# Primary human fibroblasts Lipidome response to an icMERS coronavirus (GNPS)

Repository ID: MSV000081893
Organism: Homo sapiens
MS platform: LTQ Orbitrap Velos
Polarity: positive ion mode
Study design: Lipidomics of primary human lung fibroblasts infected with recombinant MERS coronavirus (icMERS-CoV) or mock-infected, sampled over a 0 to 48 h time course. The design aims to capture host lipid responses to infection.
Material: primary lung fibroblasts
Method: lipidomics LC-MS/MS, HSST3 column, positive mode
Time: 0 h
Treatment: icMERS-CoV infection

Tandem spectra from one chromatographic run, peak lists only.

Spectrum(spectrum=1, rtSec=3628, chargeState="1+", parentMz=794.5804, msms={
    653.6517: 100,
    184.0312: 62,
    735.6168: 50,
    751.6725: 16,
    526.4633: 8,
    776.7656: 5,
    611.6982: 3,
    654.6218: 3,
    736.4191: 3,
    777.8153: 2
})

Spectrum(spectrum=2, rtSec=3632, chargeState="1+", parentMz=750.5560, msms={
    609.6739: 100,
    364.2084: 74,
    390.3954: 52,
    732.6893: 45,
    392.2947: 39,
    184.0370: 30,
    663.6179: 23,
    387.3261: 21,
    607.6737: 18,
    707.5326: 16
})

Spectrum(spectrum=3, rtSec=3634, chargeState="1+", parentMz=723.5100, msms={
    664.5875: 100,
    663.5886: 40,
    705.6628: 22,
    706.6567: 18,
    599.6312: 18,
    667.6500: 16,
    184.0796: 11,
    384.4544: 9,
    185.0339: 8,
    665.6005: 6
})

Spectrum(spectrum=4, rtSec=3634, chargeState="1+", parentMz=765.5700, msms={
    184.0726: 100,
    185.0762: 32,
    186.0769: 23,
    262.2516: 9,
    263.2551: 5,
    187.0801: 3,
    124.9996: 2
})

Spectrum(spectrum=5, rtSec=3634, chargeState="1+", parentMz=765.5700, msms={
    184.0197: 100,
    185.0362: 37,
    585.7376: 37,
    584.7061: 27,
    186.0307: 21,
    262.2152: 19,
    747.8558: 13,
    624.6389: 12,
    602.6222: 12,
    603.8029: 10
})

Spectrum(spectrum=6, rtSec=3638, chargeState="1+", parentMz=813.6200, msms={
    184.0724: 100,
    754.7034: 31,
    628.6353: 18,
    185.0750: 14,
    795.8293: 13,
    753.7234: 8,
    630.7072: 3,
    629.6489: 3,
    755.7551: 2,
    186.1643: 2
})

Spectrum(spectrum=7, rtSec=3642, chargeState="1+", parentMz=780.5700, msms={
    639.6659: 100,
    393.3341: 18,
    392.3456: 13,
    762.7058: 11,
    394.3541: 10,
    364.3036: 8,
    390.3253: 7,
    388.3514: 7,
    389.3260: 6,
    721.6309: 5
})

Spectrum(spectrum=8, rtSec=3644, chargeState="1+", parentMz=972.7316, msms={
    184.0724: 100,
    264.2676: 86,
    227.1992: 20,
    252.2661: 17,
    95.0852: 17,
    866.9099: 13,
    800.2222: 13,
    737.9962: 12,
    731.9537: 12,
    111.8413: 11
})

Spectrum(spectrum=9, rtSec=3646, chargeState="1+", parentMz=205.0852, msms={
    149.1297: 100,
    187.2068: 59,
    145.1726: 22,
    164.0065: 21,
    159.1460: 7,
    177.1108: 5,
    121.9510: 4
})

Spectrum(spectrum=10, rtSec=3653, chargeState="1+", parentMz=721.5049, msms={
    184.0725: 100,
    185.0756: 28,
    186.0754: 10,
    495.2487: 10,
    450.9273: 8,
    106.8949: 7,
    388.0378: 7,
    677.8072: 6,
    605.0611: 6,
    230.7903: 6
})

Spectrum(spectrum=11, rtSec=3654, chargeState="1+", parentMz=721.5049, msms={
    663.5468: 100,
    184.1531: 26,
    705.6274: 16,
    704.9009: 10,
    703.7843: 7,
    185.0928: 6,
    580.6768: 6,
    371.0828: 4,
    607.7675: 4,
    581.7915: 3
})

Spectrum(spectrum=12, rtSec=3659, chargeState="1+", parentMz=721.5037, msms={
    184.1337: 100,
    580.6522: 15,
    703.9666: 9,
    663.6595: 9,
    579.6990: 8,
    371.1182: 7,
    689.0516: 5,
    702.9282: 5,
    185.1132: 3,
    597.5607: 3
})

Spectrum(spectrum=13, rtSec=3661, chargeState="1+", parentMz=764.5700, msms={
    184.0449: 100,
    365.3881: 40,
    185.0782: 35,
    579.6899: 23,
    623.6016: 18,
    186.1336: 12,
    378.4079: 10,
    746.7924: 9,
    584.6908: 6,
    578.6798: 4
})

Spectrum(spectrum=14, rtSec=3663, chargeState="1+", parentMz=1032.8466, msms={
    1014.9227: 100,
    309.3059: 68,
    810.7711: 32,
    1001.0046: 30,
    1000.0087: 28,
    997.1787: 24,
    1015.8463: 21,
    974.9272: 20,
    352.3829: 19,
    371.6709: 19
})

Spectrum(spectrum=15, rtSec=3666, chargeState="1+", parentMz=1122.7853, msms={
    1122.7916: 100,
    1105.0715: 93,
    309.2650: 51,
    339.4157: 39,
    955.0721: 33,
    1091.1100: 31,
    1033.7041: 31,
    504.4454: 28,
    1061.3748: 27,
    516.4312: 23
})

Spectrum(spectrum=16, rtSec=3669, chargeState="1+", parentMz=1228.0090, msms={
    1211.3108: 100,
    599.4135: 96,
    1168.1375: 90,
    823.9243: 87,
    757.9067: 72,
    677.7416: 71,
    708.8148: 67,
    364.2779: 63,
    601.5738: 60,
    1145.0627: 59
})

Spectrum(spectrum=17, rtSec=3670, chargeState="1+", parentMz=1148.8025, msms={
    1131.1238: 100,
    1116.9551: 22,
    986.8525: 20,
    1105.0923: 16,
    1089.7627: 15,
    810.8510: 15,
    543.1155: 15,
    1016.9484: 13,
    809.9138: 13,
    1055.4028: 12
})

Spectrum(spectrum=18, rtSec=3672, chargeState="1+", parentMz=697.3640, msms={
    323.3975: 100,
    680.3137: 95,
    340.0833: 26,
    305.3316: 13,
    678.9089: 10,
    566.7244: 6,
    580.8279: 3,
    322.2983: 3,
    641.6910: 3,
    639.5460: 2
})

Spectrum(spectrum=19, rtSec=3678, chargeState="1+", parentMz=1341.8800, msms={
    972.6404: 100,
    1324.5623: 94,
    1306.4286: 93,
    1057.6874: 72,
    1296.4690: 63,
    1323.7764: 60,
    1059.8605: 55,
    761.6945: 47,
    977.0223: 45,
    1325.1696: 44
})

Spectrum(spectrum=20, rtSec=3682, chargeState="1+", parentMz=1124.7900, msms={
    1107.1355: 100,
    1064.9496: 36,
    1108.0225: 32,
    826.7645: 30,
    840.7117: 24,
    498.4861: 21,
    964.6598: 19,
    842.9902: 18,
    476.3698: 17,
    868.8831: 16
})

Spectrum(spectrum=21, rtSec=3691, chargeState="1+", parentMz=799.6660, msms={
    184.0999: 100,
    658.6932: 48,
    781.8302: 26,
    740.6962: 9,
    657.7863: 4,
    739.6957: 2,
    756.7167: 2
})

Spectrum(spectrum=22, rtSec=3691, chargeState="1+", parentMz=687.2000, msms={
    294.3146: 100,
    149.0444: 95,
    361.0245: 95,
    360.0278: 73,
    362.0250: 66,
    359.0276: 59,
    225.0418: 55,
    221.0836: 47,
    342.0179: 44,
    285.0089: 43
})

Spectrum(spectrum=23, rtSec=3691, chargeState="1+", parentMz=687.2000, msms={
    431.1404: 100,
    432.1065: 65,
    430.1956: 60,
    429.2162: 37,
    357.1266: 16,
    343.0786: 12,
    356.1380: 12,
    355.1129: 11,
    342.0822: 8,
    341.0682: 8
})

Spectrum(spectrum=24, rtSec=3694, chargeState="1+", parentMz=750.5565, msms={
    390.3148: 100,
    364.3031: 98,
    732.8654: 66,
    387.4407: 51,
    609.7233: 42,
    392.3181: 36,
    626.6895: 35,
    361.2964: 28,
    184.0802: 28,
    663.5593: 19
})

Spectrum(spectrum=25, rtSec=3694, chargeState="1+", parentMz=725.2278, msms={
    364.2792: 100,
    707.6578: 52,
    706.7369: 35,
    666.6300: 34,
    627.6375: 27,
    361.3205: 25,
    365.3845: 22,
    601.6288: 21,
    665.6630: 18,
    608.8563: 14
})

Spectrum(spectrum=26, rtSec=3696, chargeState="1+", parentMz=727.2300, msms={
    683.6045: 100,
    709.8573: 47,
    684.6230: 45,
    609.8833: 27,
    708.6711: 19,
    667.7031: 18,
    669.6669: 14,
    670.6537: 13,
    596.8486: 13,
    628.8715: 11
})

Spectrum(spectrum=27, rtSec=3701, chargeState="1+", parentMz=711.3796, msms={
    337.3449: 100,
    694.4430: 62,
    340.0032: 27,
    319.3461: 24,
    693.8065: 23,
    692.8999: 18,
    580.8063: 9,
    612.6517: 7,
    590.5828: 5,
    337.9754: 5
})

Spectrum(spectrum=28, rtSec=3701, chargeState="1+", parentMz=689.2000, msms={
    362.0249: 100,
    361.0250: 92,
    149.0443: 74,
    363.0226: 54,
    227.0385: 45,
    343.0148: 44,
    344.0151: 43,
    151.0411: 42,
    360.0290: 42,
    225.0424: 42
})

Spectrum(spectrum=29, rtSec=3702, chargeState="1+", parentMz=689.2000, msms={
    432.1363: 100,
    433.1390: 71,
    434.1587: 67,
    431.1378: 60,
    633.5042: 30,
    430.1725: 21,
    358.1126: 15,
    283.2420: 15,
    357.0970: 14,
    671.7124: 12
})

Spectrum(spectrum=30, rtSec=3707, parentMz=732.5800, msms={
    393.3615: 100,
    392.4070: 76,
    394.3549: 45,
    591.6831: 29,
    714.7202: 25,
    184.0868: 22,
    340.3832: 21,
    713.7284: 17,
    339.3659: 16,
    341.3698: 9
})
